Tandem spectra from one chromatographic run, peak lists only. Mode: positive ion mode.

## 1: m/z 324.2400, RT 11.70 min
strong (>30%): 284.292 172.116 269.129 102.089
medium (5-30%): 98.110 296.156 223.006 225.074 239.116 285.100 311.292 282.155 112.985 151.111 171.118 188.150 284.263 227.184 151.077 310.147 135.088 211.149 257.119 95.089 267.208 222.110 242.255 265.115 97.058 113.059 137.131 211.115 226.122 227.105 253.107 294.038

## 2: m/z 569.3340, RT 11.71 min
strong (>30%): 253.135 283.265 299.200 291.125 89.061 491.070 440.324 371.229 270.135 212.120 369.176 323.244
medium (5-30%): 551.835 465.070 158.089 186.109 526.310 199.117 303.199 427.207 280.185 349.248 355.151 530.981 329.157 524.168 278.203 525.314 119.090 177.113 292.774 404.814 80.950 118.060 327.165 339.164

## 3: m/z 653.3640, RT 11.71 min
strong (>30%): 653.371
medium (5-30%): 595.870 440.371 431.260 325.197 254.135 211.114 612.348
weak (<5%): 297.158 297.172 196.129 211.104 384.191 592.311 409.371 591.359 612.439 613.291 331.173 568.410 579.351 607.382 620.411 88.072 532.353 117.093 205.084 161.060 227.109 610.315 214.144 224.163 253.125 503.227 385.161 477.297

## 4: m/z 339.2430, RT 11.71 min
strong (>30%): 237.089 155.086 95.087 83.086 322.179 289.288 322.248 149.137 293.146 297.220 73.013 251.093
medium (5-30%): 149.116 295.109 298.307 81.069 82.067 225.105 147.081 228.225 177.166 219.220 111.115 172.975 235.129 258.177 276.076 107.086 127.106 226.045 227.160 256.828 289.297 298.317 95.063 105.068

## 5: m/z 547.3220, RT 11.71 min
strong (>30%): 506.362
medium (5-30%): 507.364 506.149 211.112 488.256 211.127 160.116 507.302 300.934 173.129 431.369 244.211 266.177 309.278 427.242 233.091 279.186
weak (<5%): 223.139 245.113 379.176 511.304 205.077 292.769 311.163 312.218 349.245 205.151 211.100 236.144 253.110 363.143 369.244 511.365 117.030 251.155

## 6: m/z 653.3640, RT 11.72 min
strong (>30%): 653.363
medium (5-30%): 211.111 279.174 644.898 297.181 295.168
weak (<5%): 196.134 613.319 187.110 636.483 214.921 618.558 613.342 460.292 265.979 325.206 366.320 419.374 283.173 352.170 131.067 237.139 523.170 593.344 101.099 353.165 460.766 489.266 594.347 384.178 441.270 463.067 612.458 631.384

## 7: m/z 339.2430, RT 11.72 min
strong (>30%): 96.090 122.104 120.046 200.141 284.134 303.190 109.110 321.140 123.115 254.032 73.017 311.212 193.191 284.194 124.119 223.080 254.108 82.074 143.092 151.152 185.080 83.086 109.102 191.100 233.219 265.019 107.082 114.091 149.131 135.075 181.156 228.134 235.146

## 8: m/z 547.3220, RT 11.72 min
strong (>30%): 506.396 506.364 479.211 505.338 529.241 507.364 390.210 391.273 241.203 239.111 538.969 320.706 475.317 266.174 270.187 529.270 233.164 281.177 501.388
medium (5-30%): 133.085 287.125 358.301 178.123 247.031 448.283 244.144 257.138 303.272 322.317 336.171 385.183 131.065 145.101 212.086 230.074 473.290

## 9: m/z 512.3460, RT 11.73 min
strong (>30%): 243.102 313.179 253.157 235.145 313.195
medium (5-30%): 235.156 295.167 226.175 235.073 249.171 244.109 267.177 283.181 254.168 283.167 253.141 512.352 295.183 495.377 284.172 312.202 208.127 314.181 313.162 236.147 256.260 133.084 181.095 268.174 285.183 494.362 314.194 257.120 447.268
weak (<5%): 183.117 284.182

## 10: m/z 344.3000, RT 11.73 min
strong (>30%): 304.055 270.087 304.218 243.093 327.128 168.058 189.149
medium (5-30%): 201.168 197.097 202.165 270.290 137.080 162.064 143.082 217.091 227.116 216.136 294.239 155.086 200.858 234.185 253.162 287.080 315.238 326.192 331.097 123.072 133.105 133.928 181.110 189.143 220.968 221.138 258.103 328.222

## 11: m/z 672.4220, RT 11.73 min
strong (>30%): 672.422
medium (5-30%): 297.192 470.320 585.308 217.103 318.168 377.161 642.929 654.461 283.156 211.159 269.203 254.097 210.151 269.101 375.220 229.161 355.070 554.364 327.156 241.119 463.895 544.366 418.728 331.189 438.765 596.327 279.175 316.161 441.277 200.204 243.106 404.036 459.276 633.288 654.431

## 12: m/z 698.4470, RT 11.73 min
strong (>30%): 682.466 228.170 158.081 527.368 210.156 295.170 401.747 654.452
medium (5-30%): 427.310 562.384 595.335 135.117 579.214 631.873 228.157 617.423 309.011 405.157 461.794 664.942 301.201 437.215 595.368 281.199 353.337 359.147 455.266 530.975 598.378 670.897

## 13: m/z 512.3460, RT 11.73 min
strong (>30%): 313.180 235.150 243.112 243.099 253.163 244.109
medium (5-30%): 295.176 283.169 235.162 494.366 295.166 257.113 296.172 249.164 225.162 277.169 220.122 223.152 474.481 312.207 244.091 471.347 239.177 284.170 100.117 495.386 250.151 265.157 285.188
weak (<5%): 344.294 443.176 211.108 207.071 212.119 214.103 283.252

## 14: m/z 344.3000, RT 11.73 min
strong (>30%): 344.302
medium (5-30%): 294.164 109.069 120.089 208.121 226.218 243.111 118.964 193.080 116.057 200.151 299.176
weak (<5%): 108.084 199.117 239.070 135.103 95.081 247.137 260.084 191.226 197.097 217.097 263.142 337.895 134.096 147.121 161.137 189.092 194.099 203.169 215.088 219.054 235.142 263.189 283.035 329.214

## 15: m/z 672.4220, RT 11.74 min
strong (>30%): 281.189 201.061 305.201
medium (5-30%): 650.759 317.146 329.170 269.211 347.196 282.198 561.523 336.164 637.396 103.075 295.179 627.332 655.420 312.196 309.152 355.250 253.171 654.252 267.164 325.184 355.193 586.310 335.119 611.422 629.828 587.195 238.133 266.138 283.171 297.195 622.775 633.360 361.200

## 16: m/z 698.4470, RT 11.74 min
strong (>30%): 638.280 254.161 210.149 295.166 624.044 641.057 663.379 649.326 274.910 639.297 669.396 286.160 664.289 211.111 344.269 520.162 297.198 226.101 613.413 657.288 416.085 444.811 441.312 664.940 196.134 199.092 374.221 403.746 613.367 654.389 670.919 682.474 120.970

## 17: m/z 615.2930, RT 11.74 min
strong (>30%): 321.147
medium (5-30%): 317.151 322.159 318.161 322.143
weak (<5%): 555.185 335.127 386.266 241.123 281.183 571.363 555.336 574.348 318.182 295.178 583.251 85.106 567.869 281.149

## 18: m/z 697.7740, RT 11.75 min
strong (>30%): 210.146 682.477 221.149 186.122 430.956 416.181 524.328 385.993 556.415 446.329 263.124 670.093
medium (5-30%): 607.443 642.910 610.277 298.194 334.187 473.728 98.924 594.284 682.461 371.257 456.217 656.409 640.375 397.305 642.317 244.146 613.386 654.835

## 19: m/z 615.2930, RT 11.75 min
strong (>30%): 321.148
medium (5-30%): 317.149 317.165 322.154 318.164
weak (<5%): 318.149 592.367 605.835 292.003 499.300 575.351 117.093 446.321 211.109 211.122 188.113 233.180 211.822 553.376

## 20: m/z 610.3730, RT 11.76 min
strong (>30%): 211.116 588.872 601.874 327.156
medium (5-30%): 327.185 569.314 570.390 300.164 211.106 577.399 174.137 295.171 284.273 328.155 371.206 317.151 327.164 588.633 151.117 313.179 389.759 468.254 573.330 238.219 315.168 570.356 270.199 295.188 312.186 162.056 213.110 277.211 593.371 233.134 253.156 329.175

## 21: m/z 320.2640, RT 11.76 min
strong (>30%): 280.099 179.988 235.119 133.068 208.204 152.157 302.245 223.102 129.066 159.125 264.274 83.087 305.172 81.072 179.150 242.123 293.164
medium (5-30%): 95.088 157.100 201.037 201.049 201.089 222.136 110.113 207.081 292.164 107.092 177.086 198.106 233.166 302.281 100.073 100.116 190.159 222.184 260.092

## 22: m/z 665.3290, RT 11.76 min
strong (>30%): 665.328
medium (5-30%): 249.162 281.251 565.399 327.160 625.325 483.264 619.333 392.228 227.069 542.629
weak (<5%): 235.155 530.988 505.355 607.032 647.446 619.246 244.145 281.237 466.376 98.920 353.166 297.190 614.551 633.838 653.334 220.784 360.320 279.178 460.783 578.346 217.169 381.142

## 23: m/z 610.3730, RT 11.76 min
strong (>30%): 610.380 211.116 328.161
medium (5-30%): 297.188 283.178 312.134 299.204 473.157 241.131 343.220 117.047 592.058 299.168 564.319 227.104 347.210 576.372 493.225 603.367 235.122 266.155 594.353 327.164 411.327 565.548 331.191 593.308 574.378 100.112 280.179 551.247 283.846 353.167 469.244 89.065 490.286

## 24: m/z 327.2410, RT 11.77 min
strong (>30%): 286.312 286.295 81.077
medium (5-30%): 109.101 197.094 83.092 67.052 111.085 285.310 68.060 237.096 285.175 105.040 311.185 259.100 286.111 285.299 71.000 105.070 213.119 309.227 148.074 232.171 241.193 295.161 201.150 175.079 97.063 97.101 235.129 284.289 162.102 107.083 233.104 183.121 225.098

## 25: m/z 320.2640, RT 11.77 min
strong (>30%): 281.039 166.124 209.093 122.104 224.121 163.153 155.041 246.106 279.111 303.245 303.288 95.085 112.078 182.154 109.107 177.165 276.141 279.098 97.101 149.136 174.088 178.108 235.110 257.217 83.082 126.094 263.116 278.255 279.143 280.087 98.059 135.111 147.118 210.086 219.212 249.115

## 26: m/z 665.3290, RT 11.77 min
strong (>30%): 579.882 309.278 621.382 385.179 633.344 650.903 581.302 383.166 624.352 488.423 210.112 133.091 266.884 282.208 535.341 637.349 601.352 385.155 516.390 520.967 523.542 547.414 621.818 625.318 646.359
medium (5-30%): 175.128 281.198 281.249 625.392 316.313 439.819 549.328 550.996 621.256

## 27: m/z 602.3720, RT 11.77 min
strong (>30%): 333.155 337.250 427.209 325.144 562.315 283.182 410.249 561.372 292.172 320.232 464.395 305.122 296.057 434.249 568.569 521.243 221.159 491.261 560.333 571.327 287.125 329.188 378.282 113.106 250.124 191.191 245.046 557.373 325.227 350.172 429.214

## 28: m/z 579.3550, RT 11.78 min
strong (>30%): 579.355
medium (5-30%): 223.138 436.774 205.060 510.110 494.259 171.159 326.175 211.118 283.165 561.328 211.107 153.054 463.308 465.223 559.631 219.182 456.305 539.343 223.105 299.113 111.067 239.071 285.227 293.215 299.199 305.205 389.259 430.279 562.358 117.088 291.212 297.184 340.189 388.333 447.956

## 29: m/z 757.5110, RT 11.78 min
strong (>30%): 283.257 281.191
medium (5-30%): 186.124 554.396 349.196 371.172 283.277 191.111 476.223 521.751 174.063 334.944 410.237 378.692 717.447 280.195 660.459 215.148 147.000 627.785 177.111 478.102 189.150 365.203 447.194 417.250 677.453 717.035 741.534 209.136 335.140 573.292

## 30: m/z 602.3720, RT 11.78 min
strong (>30%): 517.353 390.401 509.340 403.096 505.298 514.831 561.349 322.203 235.096 411.247 590.821 547.163 275.172 305.144 370.233 485.223 578.815 291.175 296.180 584.059 296.214 299.217 561.369 194.061 215.115 237.194 301.144 520.965 529.207 157.105 173.107 329.006 350.194 477.269 570.289

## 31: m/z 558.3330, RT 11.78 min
strong (>30%): 558.340
medium (5-30%): 89.062 459.183
weak (<5%): 278.177 332.116 518.329 152.069 203.183 101.071 473.428 238.140 357.330 404.283 227.101 431.036 345.150 361.258 459.390 101.065 279.152 383.232

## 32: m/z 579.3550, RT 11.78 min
strong (>30%): 512.443 323.159 203.139 267.184 281.177 101.062 555.873 240.138 474.221 475.696 115.077
medium (5-30%): 225.094 487.333 139.098 283.175 465.105 279.186 537.318 571.375 259.093 325.129 363.259 398.953 439.300 525.267 558.359 265.184 366.211 521.342 544.342 463.964 185.128 505.221 121.096 135.105 237.106

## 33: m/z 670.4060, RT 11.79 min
strong (>30%): 295.182 283.263 283.171 543.335 284.270 371.175 189.093 667.238 186.126 295.163 585.402
medium (5-30%): 289.944 625.402 281.184 109.069 331.188 379.143 630.340 211.146 571.314 297.179 435.202 342.134 622.892 224.124 290.223 192.125 372.209 398.960 504.302 631.339 105.071

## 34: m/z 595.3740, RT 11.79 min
strong (>30%): 595.367 554.373
medium (5-30%): 505.346 311.217 554.330 197.074 283.195 284.286 221.229 282.827 375.249 281.196 283.178 387.241 553.320 577.696 410.075 577.309 211.111 263.189 577.329 208.171 241.123 312.205 299.192 342.148 427.170 497.296 497.375 315.189 336.113 359.207 224.142 367.195 498.316 551.384

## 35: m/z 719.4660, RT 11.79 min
strong (>30%): 689.468 211.111 442.302 514.323 439.326 222.044 274.802 408.448 289.123 364.224 425.210 629.942 523.691 425.187 636.371 661.319 87.083 427.069 491.812 679.325 699.390 702.357 321.142 384.341 585.900 611.932 657.393 305.133 423.198 437.206 500.420 616.192 701.317 113.040 371.237 575.749

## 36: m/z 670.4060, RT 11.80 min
strong (>30%): 283.269 554.370 105.072 170.133 588.983
medium (5-30%): 622.413 298.188 459.292 283.257 269.187 630.332 393.065 224.198 143.111 654.455 607.416 629.324 378.026 299.191 545.761 556.388 587.280 145.107 277.154 279.178 443.315 619.263 642.408 373.164 430.284 661.361 217.121 319.223 321.235 653.470

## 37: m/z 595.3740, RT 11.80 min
strong (>30%): 595.369 211.111 426.889
medium (5-30%): 511.327 295.166 467.295 569.998 311.166 388.978 561.368 329.164 526.305 265.196 552.660 163.091 267.178 285.194 508.142 526.180 537.273 157.097 537.859 308.170 109.108 263.189 316.109 317.216 555.293 555.379 578.494 585.178 157.105 283.119 304.826 554.336 578.295

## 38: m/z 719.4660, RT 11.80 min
strong (>30%): 719.467 686.759
medium (5-30%): 437.239 365.764 117.094 297.181 237.158 243.113 613.376 525.874 331.216 259.158 533.948 678.476 679.344 687.066 483.866 351.153 387.234 671.088 416.463 437.213 399.296 597.337 141.032 418.230 678.804 717.223

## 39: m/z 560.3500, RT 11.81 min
strong (>30%): 310.182 167.105 237.134 337.147 473.259 543.339 373.223 173.070 270.874 287.182 462.184 519.405 203.098 265.193 308.980 311.192 250.133 360.728 389.275 404.712 552.413 491.229 290.202 331.190 458.268 59.058 520.319 520.374 123.052 159.141 203.143 437.812

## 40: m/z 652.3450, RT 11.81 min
strong (>30%): 652.350
medium (5-30%): 211.115 393.940 269.253 260.171 335.157 297.198 398.236 237.133 309.275 341.178 441.303 159.136 225.097 320.179 371.187 576.349 279.173 620.406 121.108 209.102 217.178 351.164 401.199
weak (<5%): 295.265 607.339 507.306 553.839 285.244 573.305 175.138 369.266 563.573 589.800 363.713 212.117

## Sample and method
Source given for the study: cover crops
Preparation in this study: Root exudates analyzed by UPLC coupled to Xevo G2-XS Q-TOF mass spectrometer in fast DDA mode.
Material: root exudate
Study: CoverCrop RootExudates LCMS/MS DDA
